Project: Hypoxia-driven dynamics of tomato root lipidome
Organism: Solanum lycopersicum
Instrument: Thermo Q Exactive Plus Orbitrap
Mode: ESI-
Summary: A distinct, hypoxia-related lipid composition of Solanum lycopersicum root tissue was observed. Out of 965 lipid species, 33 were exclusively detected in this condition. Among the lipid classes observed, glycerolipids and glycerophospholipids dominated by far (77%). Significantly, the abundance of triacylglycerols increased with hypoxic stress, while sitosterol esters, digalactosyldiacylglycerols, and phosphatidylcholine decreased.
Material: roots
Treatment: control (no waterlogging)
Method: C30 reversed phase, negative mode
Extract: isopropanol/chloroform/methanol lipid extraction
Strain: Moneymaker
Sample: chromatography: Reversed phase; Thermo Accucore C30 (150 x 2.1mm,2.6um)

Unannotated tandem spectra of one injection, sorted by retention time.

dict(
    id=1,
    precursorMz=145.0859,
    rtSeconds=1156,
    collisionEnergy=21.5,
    mzs=np.array([83.0486, 99.0803, 99.9245, 100.9322, 101.0592, 101.9322, 115.9193, 116.9196, 116.9272, 145.0858]),
    intensities=np.array([7, 2, 6, 61, 6, 8, 100, 10, 4, 3])
)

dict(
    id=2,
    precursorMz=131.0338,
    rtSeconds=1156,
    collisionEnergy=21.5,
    mzs=np.array([77.9742, 85.0644, 87.0436, 98.9377, 99.9243, 113.9247, 120.0365, 131.0339]),
    intensities=np.array([6, 17, 46, 7, 42, 100, 7, 18])
)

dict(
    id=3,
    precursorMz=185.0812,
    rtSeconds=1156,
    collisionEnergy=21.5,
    mzs=np.array([65.9848, 84.8894, 97.0648, 123.0800, 125.0958, 139.8886, 140.8986, 141.0910, 156.8937, 167.0710, 185.0812]),
    intensities=np.array([6, 7, 8, 7, 26, 7, 66, 95, 100, 8, 74])
)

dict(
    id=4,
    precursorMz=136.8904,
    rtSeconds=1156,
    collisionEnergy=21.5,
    mzs=np.array([71.0535, 93.0331, 93.0447, 136.8905]),
    intensities=np.array([3, 19, 3, 100])
)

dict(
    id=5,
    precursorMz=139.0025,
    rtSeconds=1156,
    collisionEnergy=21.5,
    mzs=np.array([75.0814, 96.9584, 104.9130, 111.0075, 139.0029]),
    intensities=np.array([23, 39, 29, 79, 100])
)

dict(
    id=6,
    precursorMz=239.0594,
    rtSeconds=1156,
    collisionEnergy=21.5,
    mzs=np.array([140.8773, 195.1386, 206.9415, 223.0280]),
    intensities=np.array([5, 49, 14, 100])
)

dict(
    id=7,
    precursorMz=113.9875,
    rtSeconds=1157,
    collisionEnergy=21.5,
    mzs=np.array([57.0330, 68.9942, 69.9976, 97.9299, 113.9877]),
    intensities=np.array([3, 100, 89, 21, 20])
)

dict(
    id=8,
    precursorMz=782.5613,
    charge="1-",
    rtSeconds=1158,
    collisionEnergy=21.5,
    mzs=np.array([69.0248, 69.0291, 100.9323, 115.9194, 158.9745]),
    intensities=np.array([15, 33, 18, 36, 100])
)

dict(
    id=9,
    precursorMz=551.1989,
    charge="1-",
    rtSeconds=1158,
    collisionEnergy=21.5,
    mzs=np.array([68.9942, 112.9842, 132.8919, 280.8773]),
    intensities=np.array([11, 100, 2, 2])
)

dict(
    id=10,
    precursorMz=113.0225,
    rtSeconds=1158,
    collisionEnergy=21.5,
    mzs=np.array([68.9942]),
    intensities=np.array([100])
)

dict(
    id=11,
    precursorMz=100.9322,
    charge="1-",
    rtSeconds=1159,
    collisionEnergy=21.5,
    mzs=np.array([99.9243, 100.8968, 100.9025, 100.9246, 100.9321, 100.9645, 101.0230]),
    intensities=np.array([29, 1, 1, 30, 100, 1, 1])
)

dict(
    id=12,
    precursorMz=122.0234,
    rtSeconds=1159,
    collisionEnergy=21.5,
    mzs=np.array([63.0029, 64.9812, 91.9417, 94.0282, 103.9284, 122.0234]),
    intensities=np.array([5, 4, 4, 29, 5, 100])
)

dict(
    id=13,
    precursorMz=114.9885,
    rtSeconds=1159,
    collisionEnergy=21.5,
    mzs=np.array([68.9943, 97.9300, 99.9244, 114.9886]),
    intensities=np.array([22, 13, 100, 3])
)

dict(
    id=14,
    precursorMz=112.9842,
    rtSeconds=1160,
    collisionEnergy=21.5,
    mzs=np.array([68.9943, 112.9842]),
    intensities=np.array([100, 10])
)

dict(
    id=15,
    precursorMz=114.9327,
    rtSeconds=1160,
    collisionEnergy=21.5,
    mzs=np.array([68.9942, 97.9299, 99.9243, 114.9327]),
    intensities=np.array([19, 10, 65, 100])
)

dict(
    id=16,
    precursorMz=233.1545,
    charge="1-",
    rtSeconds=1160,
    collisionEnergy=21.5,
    mzs=np.array([83.0489, 97.0642, 159.0648, 188.9412, 200.9390, 201.9395, 233.1541]),
    intensities=np.array([1, 1, 2, 1, 1, 1, 100])
)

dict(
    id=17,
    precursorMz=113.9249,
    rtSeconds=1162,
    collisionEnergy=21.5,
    mzs=np.array([57.0330, 59.0487, 68.9942, 69.9976, 97.9298, 113.9249]),
    intensities=np.array([1, 3, 53, 50, 12, 100])
)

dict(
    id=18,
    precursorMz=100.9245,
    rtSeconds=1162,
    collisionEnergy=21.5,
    mzs=np.array([83.9291, 100.9246]),
    intensities=np.array([2, 100])
)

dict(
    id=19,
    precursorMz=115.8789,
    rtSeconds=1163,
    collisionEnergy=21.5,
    mzs=np.array([99.9243, 115.8796]),
    intensities=np.array([100, 6])
)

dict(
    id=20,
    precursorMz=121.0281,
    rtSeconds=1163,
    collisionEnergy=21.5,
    mzs=np.array([53.2653, 70.8613, 94.0285, 97.4389, 113.7461, 115.4296, 121.0282]),
    intensities=np.array([2, 16, 8, 3, 3, 2, 100])
)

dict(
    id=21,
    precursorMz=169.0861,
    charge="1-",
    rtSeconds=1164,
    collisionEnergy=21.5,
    mzs=np.array([55.9949, 71.0486, 87.1222, 97.0648, 125.0595, 125.0959, 138.9130, 169.0860]),
    intensities=np.array([3, 9, 3, 7, 10, 100, 3, 37])
)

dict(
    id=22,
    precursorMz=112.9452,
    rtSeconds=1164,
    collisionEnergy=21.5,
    mzs=np.array([68.9942]),
    intensities=np.array([100])
)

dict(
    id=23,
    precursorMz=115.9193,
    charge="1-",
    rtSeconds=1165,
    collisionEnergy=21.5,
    mzs=np.array([71.0237, 71.0275, 99.9243, 115.9194]),
    intensities=np.array([2, 1, 11, 100])
)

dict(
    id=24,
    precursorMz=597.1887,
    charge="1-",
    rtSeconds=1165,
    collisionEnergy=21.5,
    mzs=np.array([71.9011, 100.9320, 112.9842, 115.9193, 120.0014, 131.1318, 158.9744, 174.2067, 465.9803]),
    intensities=np.array([2, 18, 11, 46, 2, 2, 100, 2, 2])
)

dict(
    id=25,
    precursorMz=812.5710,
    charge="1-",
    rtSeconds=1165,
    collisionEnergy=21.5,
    mzs=np.array([71.0238, 100.9321, 115.9194, 158.9745, 279.2336]),
    intensities=np.array([7, 13, 36, 100, 3])
)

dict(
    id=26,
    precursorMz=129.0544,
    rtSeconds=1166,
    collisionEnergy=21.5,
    mzs=np.array([59.9539, 85.0281, 99.9242, 101.0229, 104.0198]),
    intensities=np.array([17, 100, 61, 24, 18])
)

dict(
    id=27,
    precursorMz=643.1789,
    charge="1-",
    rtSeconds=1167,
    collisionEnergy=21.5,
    mzs=np.array([53.0010, 100.9321, 115.9194, 158.9744, 329.6653, 408.1754, 437.0366, 536.4791]),
    intensities=np.array([3, 23, 55, 100, 3, 4, 3, 3])
)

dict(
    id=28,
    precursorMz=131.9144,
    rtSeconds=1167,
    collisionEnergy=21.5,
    mzs=np.array([70.6310, 99.9243, 100.9322, 115.9194]),
    intensities=np.array([5, 8, 6, 100])
)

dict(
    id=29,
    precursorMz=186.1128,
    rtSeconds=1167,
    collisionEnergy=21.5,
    mzs=np.array([119.0656, 125.0958, 139.8881, 141.9043, 142.0940, 142.8969, 142.9065, 158.8921, 184.1341, 186.1127]),
    intensities=np.array([2, 63, 3, 2, 4, 12, 2, 16, 2, 100])
)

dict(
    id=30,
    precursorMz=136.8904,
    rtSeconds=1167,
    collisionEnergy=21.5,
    mzs=np.array([60.0893, 93.0333, 93.0442, 105.0852, 134.0331, 136.8905]),
    intensities=np.array([1, 12, 2, 2, 2, 100])
)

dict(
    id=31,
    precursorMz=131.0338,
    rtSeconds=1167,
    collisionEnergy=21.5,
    mzs=np.array([69.0333, 85.0645, 87.0436, 99.8508, 99.9243, 113.0231, 113.9249, 131.0339]),
    intensities=np.array([4, 21, 40, 4, 25, 5, 100, 17])
)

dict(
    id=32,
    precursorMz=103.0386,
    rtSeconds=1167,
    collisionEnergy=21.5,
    mzs=np.array([57.0331, 59.0486, 99.9246, 100.9245, 103.0387]),
    intensities=np.array([100, 23, 16, 36, 44])
)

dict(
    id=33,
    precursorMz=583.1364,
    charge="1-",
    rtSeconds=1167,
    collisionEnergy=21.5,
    mzs=np.array([98.9482, 100.9322, 105.9302, 115.9193, 144.9224, 289.1335, 329.1244, 354.0812, 498.1838]),
    intensities=np.array([13, 44, 11, 71, 100, 10, 12, 11, 12])
)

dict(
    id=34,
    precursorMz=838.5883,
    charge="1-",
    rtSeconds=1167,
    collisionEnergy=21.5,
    mzs=np.array([100.9321, 115.9194, 158.9745, 664.2739, 791.7780]),
    intensities=np.array([14, 36, 100, 3, 3])
)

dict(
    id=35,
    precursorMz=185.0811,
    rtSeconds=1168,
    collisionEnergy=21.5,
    mzs=np.array([123.0803, 125.0957, 138.8903, 140.8987, 141.0909, 156.8937, 185.0811]),
    intensities=np.array([9, 22, 6, 73, 67, 100, 49])
)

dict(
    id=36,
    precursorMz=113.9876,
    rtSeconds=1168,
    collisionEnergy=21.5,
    mzs=np.array([57.0331, 59.0486, 68.9943, 69.9976, 97.9299, 113.9877]),
    intensities=np.array([4, 3, 100, 79, 21, 17])
)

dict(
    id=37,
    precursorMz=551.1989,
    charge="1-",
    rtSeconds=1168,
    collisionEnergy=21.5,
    mzs=np.array([68.9941, 70.9608, 112.9842, 370.4269]),
    intensities=np.array([9, 10, 100, 2])
)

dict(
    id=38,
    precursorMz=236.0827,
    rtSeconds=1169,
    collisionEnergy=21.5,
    mzs=np.array([91.9302, 103.9187, 112.9838, 133.9764, 145.9293, 146.9373, 160.8860, 174.0090, 176.0243, 178.0399, 203.9407, 204.9393, 225.9621, 236.0825]),
    intensities=np.array([16, 28, 11, 11, 15, 13, 14, 39, 100, 90, 22, 25, 11, 27])
)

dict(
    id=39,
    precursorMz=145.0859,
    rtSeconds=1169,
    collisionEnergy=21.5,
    mzs=np.array([83.0487, 99.9244, 100.9322, 101.0592, 101.9323, 115.9194, 116.9194, 116.9273, 145.0856]),
    intensities=np.array([4, 6, 67, 4, 8, 100, 9, 6, 3])
)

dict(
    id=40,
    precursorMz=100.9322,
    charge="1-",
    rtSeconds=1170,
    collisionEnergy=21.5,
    mzs=np.array([83.9292, 100.9321]),
    intensities=np.array([1, 100])
)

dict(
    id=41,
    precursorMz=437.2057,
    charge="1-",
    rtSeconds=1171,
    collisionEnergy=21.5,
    mzs=np.array([68.9942, 70.5358, 70.5400, 77.5812, 78.1329, 99.3427, 112.9842, 158.7445, 257.4512, 365.0054]),
    intensities=np.array([10, 19, 6, 3, 2, 3, 100, 3, 3, 3])
)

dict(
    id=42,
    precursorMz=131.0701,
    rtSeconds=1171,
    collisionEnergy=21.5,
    mzs=np.array([53.9898, 69.9030, 69.9074, 85.0644, 87.0435, 98.9375, 99.9244, 104.9229, 113.9249, 131.0701]),
    intensities=np.array([4, 30, 24, 21, 47, 6, 37, 5, 100, 29])
)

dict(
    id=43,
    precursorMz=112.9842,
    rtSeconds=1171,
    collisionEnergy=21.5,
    mzs=np.array([68.9942, 112.9841]),
    intensities=np.array([100, 9])
)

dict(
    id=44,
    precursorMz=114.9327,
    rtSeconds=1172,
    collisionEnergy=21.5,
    mzs=np.array([68.9943, 97.9298, 99.9243, 104.0721, 114.9327]),
    intensities=np.array([23, 10, 61, 1, 100])
)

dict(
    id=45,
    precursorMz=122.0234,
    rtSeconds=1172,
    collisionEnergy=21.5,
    mzs=np.array([53.1630, 53.8156, 94.0284, 97.2664, 122.0236]),
    intensities=np.array([5, 5, 38, 19, 100])
)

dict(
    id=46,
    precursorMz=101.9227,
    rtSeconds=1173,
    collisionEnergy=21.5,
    mzs=np.array([99.9243, 101.9227]),
    intensities=np.array([100, 82])
)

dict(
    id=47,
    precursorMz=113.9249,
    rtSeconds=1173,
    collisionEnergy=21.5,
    mzs=np.array([68.9942, 69.9976, 97.9298, 113.9249]),
    intensities=np.array([57, 47, 13, 100])
)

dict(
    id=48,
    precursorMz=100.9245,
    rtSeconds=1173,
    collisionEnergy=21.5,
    mzs=np.array([83.9293, 100.9246]),
    intensities=np.array([2, 100])
)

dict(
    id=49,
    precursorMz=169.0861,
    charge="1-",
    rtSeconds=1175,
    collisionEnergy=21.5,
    mzs=np.array([70.9009, 70.9049, 71.0487, 83.0487, 97.0645, 97.1025, 125.0595, 125.0958, 141.0897, 169.0860]),
    intensities=np.array([19, 7, 11, 5, 8, 4, 9, 100, 4, 47])
)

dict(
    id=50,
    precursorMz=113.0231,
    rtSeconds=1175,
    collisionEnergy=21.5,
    mzs=np.array([68.9942]),
    intensities=np.array([100])
)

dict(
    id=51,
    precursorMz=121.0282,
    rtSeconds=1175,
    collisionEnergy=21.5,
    mzs=np.array([62.1597, 70.1757, 70.1799, 76.3602, 82.7000, 89.4374, 94.0282, 95.3018, 97.2662, 118.5952, 121.0282]),
    intensities=np.array([2, 17, 5, 2, 2, 2, 6, 2, 3, 3, 100])
)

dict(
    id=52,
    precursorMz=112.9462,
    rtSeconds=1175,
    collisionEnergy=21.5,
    mzs=np.array([68.9942]),
    intensities=np.array([100])
)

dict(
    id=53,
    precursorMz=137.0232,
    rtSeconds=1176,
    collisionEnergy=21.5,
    mzs=np.array([57.0156, 93.0331, 137.0231]),
    intensities=np.array([11, 80, 100])
)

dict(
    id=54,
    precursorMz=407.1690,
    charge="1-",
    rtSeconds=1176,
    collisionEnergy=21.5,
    mzs=np.array([52.8210, 54.9201, 68.9941, 69.5678, 70.3307, 70.8454, 70.8495, 112.9842, 141.7938, 196.5320, 212.6865, 284.6463]),
    intensities=np.array([5, 6, 8, 6, 8, 21, 12, 100, 6, 7, 7, 6])
)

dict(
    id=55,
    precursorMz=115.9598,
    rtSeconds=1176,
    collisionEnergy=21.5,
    mzs=np.array([99.9243, 115.9604]),
    intensities=np.array([100, 5])
)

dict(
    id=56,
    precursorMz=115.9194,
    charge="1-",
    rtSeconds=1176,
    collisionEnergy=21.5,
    mzs=np.array([99.9243, 115.9194]),
    intensities=np.array([12, 100])
)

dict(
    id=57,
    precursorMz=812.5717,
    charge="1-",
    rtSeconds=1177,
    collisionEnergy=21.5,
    mzs=np.array([100.9322, 115.9194, 158.9745]),
    intensities=np.array([15, 39, 100])
)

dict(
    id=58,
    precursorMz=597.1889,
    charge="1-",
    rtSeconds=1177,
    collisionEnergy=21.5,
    mzs=np.array([71.0219, 71.0262, 100.9322, 112.9841, 115.9194, 158.9745]),
    intensities=np.array([9, 5, 19, 15, 42, 100])
)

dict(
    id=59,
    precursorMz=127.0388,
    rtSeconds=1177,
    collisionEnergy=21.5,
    mzs=np.array([83.0488, 88.0894, 125.0224, 127.0386]),
    intensities=np.array([100, 47, 46, 98])
)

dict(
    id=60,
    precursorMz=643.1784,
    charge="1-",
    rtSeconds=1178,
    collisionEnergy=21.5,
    mzs=np.array([61.9340, 100.9321, 108.1437, 115.9193, 158.9745, 183.8712, 199.1527, 248.7675, 314.9802, 374.8195, 417.2894, 638.0737]),
    intensities=np.array([3, 21, 3, 47, 100, 3, 3, 3, 3, 4, 3, 4])
)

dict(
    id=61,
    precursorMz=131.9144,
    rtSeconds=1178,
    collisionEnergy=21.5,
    mzs=np.array([99.9244, 100.9322, 115.9194]),
    intensities=np.array([7, 6, 100])
)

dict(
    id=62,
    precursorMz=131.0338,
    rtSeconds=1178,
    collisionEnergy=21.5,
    mzs=np.array([85.0643, 87.0437, 98.9373, 99.9245, 113.0234, 113.9248, 131.0334]),
    intensities=np.array([12, 45, 6, 26, 7, 100, 17])
)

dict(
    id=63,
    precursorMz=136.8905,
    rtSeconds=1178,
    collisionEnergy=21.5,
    mzs=np.array([59.8863, 93.0332, 136.8905]),
    intensities=np.array([2, 19, 100])
)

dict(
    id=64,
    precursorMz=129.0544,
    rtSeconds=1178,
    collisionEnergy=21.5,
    mzs=np.array([85.0278, 99.9242, 101.0227, 129.0538]),
    intensities=np.array([100, 76, 50, 37])
)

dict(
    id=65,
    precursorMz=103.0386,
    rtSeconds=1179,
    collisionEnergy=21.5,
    mzs=np.array([57.0330, 59.0486, 99.9241, 100.9243, 103.0387]),
    intensities=np.array([100, 18, 18, 33, 38])
)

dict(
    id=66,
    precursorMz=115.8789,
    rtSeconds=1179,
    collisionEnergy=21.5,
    mzs=np.array([71.0269, 99.9244, 115.8788]),
    intensities=np.array([11, 100, 6])
)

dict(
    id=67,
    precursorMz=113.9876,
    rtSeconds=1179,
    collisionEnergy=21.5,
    mzs=np.array([57.0330, 59.0486, 68.9942, 69.9976, 97.9299, 113.9878]),
    intensities=np.array([3, 3, 100, 80, 13, 16])
)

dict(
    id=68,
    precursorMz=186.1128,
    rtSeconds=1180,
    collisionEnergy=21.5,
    mzs=np.array([58.9910, 72.0058, 82.0161, 125.0958, 139.8889, 142.0945, 142.8971, 158.8920, 186.1126]),
    intensities=np.array([2, 2, 2, 62, 3, 3, 17, 16, 100])
)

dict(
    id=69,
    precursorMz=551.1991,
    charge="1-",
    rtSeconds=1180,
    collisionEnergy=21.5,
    mzs=np.array([68.9941, 105.9871, 112.9842, 159.1629, 226.7556, 349.3974]),
    intensities=np.array([10, 2, 100, 3, 2, 3])
)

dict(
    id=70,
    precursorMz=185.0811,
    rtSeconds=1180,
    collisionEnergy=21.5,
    mzs=np.array([123.0798, 125.0959, 127.8889, 140.8988, 141.0545, 141.0906, 156.8938, 185.0809]),
    intensities=np.array([5, 22, 5, 69, 8, 63, 100, 46])
)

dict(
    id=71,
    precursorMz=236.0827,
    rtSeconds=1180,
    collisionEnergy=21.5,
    mzs=np.array([82.0179, 91.9299, 103.9187, 137.1747, 174.0085, 176.0240, 178.0401, 203.9402, 204.9394, 236.0831]),
    intensities=np.array([12, 32, 34, 11, 25, 78, 100, 33, 30, 36])
)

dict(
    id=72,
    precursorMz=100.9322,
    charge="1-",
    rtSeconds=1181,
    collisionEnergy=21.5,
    mzs=np.array([99.9243, 100.9246, 100.9321, 100.9664]),
    intensities=np.array([30, 27, 100, 1])
)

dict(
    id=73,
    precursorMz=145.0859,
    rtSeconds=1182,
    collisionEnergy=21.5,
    mzs=np.array([83.0487, 99.0802, 99.9245, 100.9322, 101.0595, 101.9324, 115.9193, 116.9195, 116.9274, 145.0860]),
    intensities=np.array([4, 3, 7, 66, 4, 7, 100, 10, 5, 3])
)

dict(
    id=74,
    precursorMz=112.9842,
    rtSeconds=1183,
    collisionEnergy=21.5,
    mzs=np.array([68.9942, 70.1685, 112.9842]),
    intensities=np.array([100, 2, 10])
)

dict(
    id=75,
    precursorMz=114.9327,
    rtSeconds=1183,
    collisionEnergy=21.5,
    mzs=np.array([68.9942, 71.0487, 97.9297, 99.9243, 110.9293, 111.9165, 114.9327]),
    intensities=np.array([23, 2, 11, 61, 1, 2, 100])
)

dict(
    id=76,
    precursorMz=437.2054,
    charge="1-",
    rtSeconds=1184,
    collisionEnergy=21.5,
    mzs=np.array([50.9468, 68.9943, 112.9843, 159.2064, 219.1383, 219.1569, 391.3620]),
    intensities=np.array([3, 11, 100, 3, 8, 4, 4])
)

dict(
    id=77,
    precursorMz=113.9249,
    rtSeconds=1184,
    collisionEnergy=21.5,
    mzs=np.array([57.0331, 59.0488, 68.9942, 69.9976, 97.9299, 113.9249]),
    intensities=np.array([2, 2, 64, 56, 12, 100])
)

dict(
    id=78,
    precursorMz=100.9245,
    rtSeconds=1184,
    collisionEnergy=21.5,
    mzs=np.array([99.9243, 100.9003, 100.9246, 100.9321, 100.9670, 101.0225]),
    intensities=np.array([33, 1, 33, 100, 1, 1])
)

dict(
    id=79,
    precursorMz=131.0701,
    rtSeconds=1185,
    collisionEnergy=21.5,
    mzs=np.array([50.0744, 85.0643, 87.0436, 98.9372, 99.9243, 113.0231, 113.9249, 124.9423, 131.0700]),
    intensities=np.array([5, 14, 47, 6, 43, 6, 100, 5, 35])
)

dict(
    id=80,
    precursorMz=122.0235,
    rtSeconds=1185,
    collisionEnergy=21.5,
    mzs=np.array([58.5339, 68.7973, 70.8652, 94.0284, 122.0236]),
    intensities=np.array([5, 4, 27, 28, 100])
)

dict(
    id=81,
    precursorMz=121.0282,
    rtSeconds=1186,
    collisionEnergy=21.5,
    mzs=np.array([70.9000, 70.9040, 90.0740, 94.0283, 121.0281]),
    intensities=np.array([11, 3, 2, 4, 100])
)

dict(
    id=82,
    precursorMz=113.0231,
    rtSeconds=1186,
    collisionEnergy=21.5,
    mzs=np.array([68.9943]),
    intensities=np.array([100])
)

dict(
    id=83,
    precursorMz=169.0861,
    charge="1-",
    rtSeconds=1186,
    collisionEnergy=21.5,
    mzs=np.array([71.0487, 83.0485, 96.0118, 97.0645, 123.0807, 125.0596, 125.0959, 169.0863]),
    intensities=np.array([6, 4, 3, 7, 4, 5, 100, 47])
)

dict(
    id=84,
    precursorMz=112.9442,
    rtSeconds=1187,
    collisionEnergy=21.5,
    mzs=np.array([68.9942]),
    intensities=np.array([100])
)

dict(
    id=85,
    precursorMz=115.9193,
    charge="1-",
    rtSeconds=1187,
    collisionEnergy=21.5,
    mzs=np.array([99.9243, 115.9193]),
    intensities=np.array([12, 100])
)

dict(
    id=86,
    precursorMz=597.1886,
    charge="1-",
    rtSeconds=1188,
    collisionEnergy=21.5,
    mzs=np.array([68.9943, 86.0728, 100.9320, 106.9128, 112.9842, 115.9194, 141.8912, 158.9744]),
    intensities=np.array([3, 3, 17, 3, 12, 45, 3, 100])
)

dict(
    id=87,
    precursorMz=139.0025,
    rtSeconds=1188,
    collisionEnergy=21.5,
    mzs=np.array([96.9583, 110.8939, 111.0073, 139.0030]),
    intensities=np.array([40, 23, 60, 100])
)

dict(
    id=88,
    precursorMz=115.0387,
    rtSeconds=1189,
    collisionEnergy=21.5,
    mzs=np.array([59.0123, 68.9942, 71.0486, 97.9300, 99.9243, 115.0387]),
    intensities=np.array([2, 24, 2, 11, 100, 2])
)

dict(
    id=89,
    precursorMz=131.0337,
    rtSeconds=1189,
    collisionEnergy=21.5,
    mzs=np.array([66.9478, 69.0330, 85.0642, 87.0436, 98.9380, 99.9245, 113.0228, 113.8946, 113.9249, 129.0812, 131.0338]),
    intensities=np.array([5, 6, 14, 42, 6, 24, 10, 5, 100, 5, 23])
)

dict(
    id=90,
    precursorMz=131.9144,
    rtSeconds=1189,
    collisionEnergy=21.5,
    mzs=np.array([68.9297, 68.9339, 99.9243, 100.9323, 115.9193]),
    intensities=np.array([14, 9, 5, 7, 100])
)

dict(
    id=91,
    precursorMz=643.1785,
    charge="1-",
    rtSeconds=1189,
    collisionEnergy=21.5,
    mzs=np.array([100.9322, 110.9935, 115.9194, 120.9238, 158.9745]),
    intensities=np.array([21, 3, 46, 3, 100])
)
